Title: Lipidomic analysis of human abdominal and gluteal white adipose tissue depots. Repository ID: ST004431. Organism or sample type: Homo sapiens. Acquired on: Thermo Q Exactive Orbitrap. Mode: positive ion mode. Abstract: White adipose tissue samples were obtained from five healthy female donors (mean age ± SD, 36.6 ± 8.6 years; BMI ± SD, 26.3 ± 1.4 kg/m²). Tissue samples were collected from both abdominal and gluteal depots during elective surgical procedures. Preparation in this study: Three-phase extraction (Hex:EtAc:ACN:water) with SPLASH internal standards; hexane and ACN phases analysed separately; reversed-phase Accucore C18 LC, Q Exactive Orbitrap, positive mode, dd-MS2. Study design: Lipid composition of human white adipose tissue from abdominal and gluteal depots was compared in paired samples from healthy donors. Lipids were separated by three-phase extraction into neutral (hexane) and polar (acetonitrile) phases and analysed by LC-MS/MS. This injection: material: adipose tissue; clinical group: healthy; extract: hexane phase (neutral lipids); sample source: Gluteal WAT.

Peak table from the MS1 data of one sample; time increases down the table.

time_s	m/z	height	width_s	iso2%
14	366.867	2.8e4	19	-
22	271.191	3.2e4	24	-
25	358.295	3.6e4	21	-
25	307.857	3.2e4	32	-
27	667.480	5.0e4	29	-
27	548.348	3.8e4	13	-
27	402.359	3.3e4	16	-
27	260.158	3.1e4	19	-
27	780.636	2.9e4	21	-
27	280.163	2.8e4	24	-
33	356.849	3.3e4	16	-
33	329.233	3.2e4	24	-
33	391.830	3.2e4	24	-
33	363.311	2.9e4	16	-
43	637.404	1.6e5	21	-
46	476.308	1.5e6	8	-
46	316.212	1.0e6	11	-
46	520.334	9.1e5	8	-
46	564.360	4.8e5	11	-
46	430.915	4.6e5	11	-
46	362.927	3.6e5	11	-
46	652.413	1.6e5	8	-
46	696.440	9.7e4	21	-
49	327.202	1.7e6	13	-
49	261.112	1.6e6	13	-
49	284.207	1.5e6	8	-
49	273.137	7.8e5	8	-
49	284.188	2.1e5	8	-
49	328.213	1.7e5	22	-
49	492.885	1.6e5	13	-
49	330.228	1.6e5	13	-
49	258.207	1.0e5	24	-
49	272.186	8.0e4	13	-
49	482.857	7.1e4	19	-
51	284.171	1.7e6	11	-
51	270.192	1.5e6	11	-
51	251.176	1.3e6	11	-
51	324.254	1.2e6	8	-
51	342.213	1.2e6	11	-
51	298.187	1.1e6	11	-
51	262.219	1.1e6	8	-
51	386.239	9.2e5	11	-
51	312.202	8.6e5	8	-
51	328.233	5.5e5	11	-
51	273.168	5.2e5	13	-
51	372.223	5.2e5	11	-
51	430.266	3.9e5	11	-
51	261.223	3.6e5	13	-
51	298.223	3.1e5	8	-
51	372.260	2.1e5	11	-
51	300.278	2.0e5	16	-
51	286.202	7.5e4	27	-
54	268.212	9.4e5	11	-
54	299.111	5.1e5	11	-
54	255.158	4.7e5	11	-
54	309.228	3.8e5	11	-
54	295.212	3.3e5	13	-
54	293.196	2.0e5	13	-
54	269.138	1.6e5	13	-
54	310.223	1.0e5	19	-
54	306.243	8.6e4	19	-
57	528.426	4.8e4	120	-
59	262.129	1.0e6	11	-
59	451.231	2.5e5	21	-
59	299.184	2.1e5	11	-
59	342.301	1.4e5	11	-
59	251.165	8.7e4	30	-
59	332.244	7.7e4	19	-
59	272.223	6.9e4	128	-
59	358.259	6.1e4	80	-
59	313.201	4.8e4	24	-
59	288.218	4.7e4	13	-
62	300.290	1.7e6	13	-
62	318.301	1.6e6	8	-
62	304.300	1.1e6	11	-
62	376.307	8.1e5	11	-
62	357.148	7.3e5	11	-
62	729.520	7.3e5	11	-
62	414.286	6.0e5	8	-
62	371.163	6.0e5	13	-
62	460.270	4.9e5	8	-
62	311.186	4.5e5	11	-
62	326.197	4.4e5	13	-
62	341.197	4.3e5	8	-
62	343.296	4.3e5	8	-
62	371.327	4.0e5	11	-
62	415.212	3.5e5	8	-
62	354.228	3.4e5	11	-
62	468.391	3.4e5	16	-
62	288.254	3.1e5	11	-
62	356.244	2.8e5	14	-
62	327.009	2.8e5	11	-
62	395.365	2.6e5	19	-
62	432.239	2.6e5	8	-
62	385.179	2.5e5	13	-
62	460.294	2.4e5	11	-
62	817.573	2.4e5	16	-
62	271.189	2.3e5	13	-
62	285.134	2.3e5	11	-
62	474.307	2.3e5	14	-
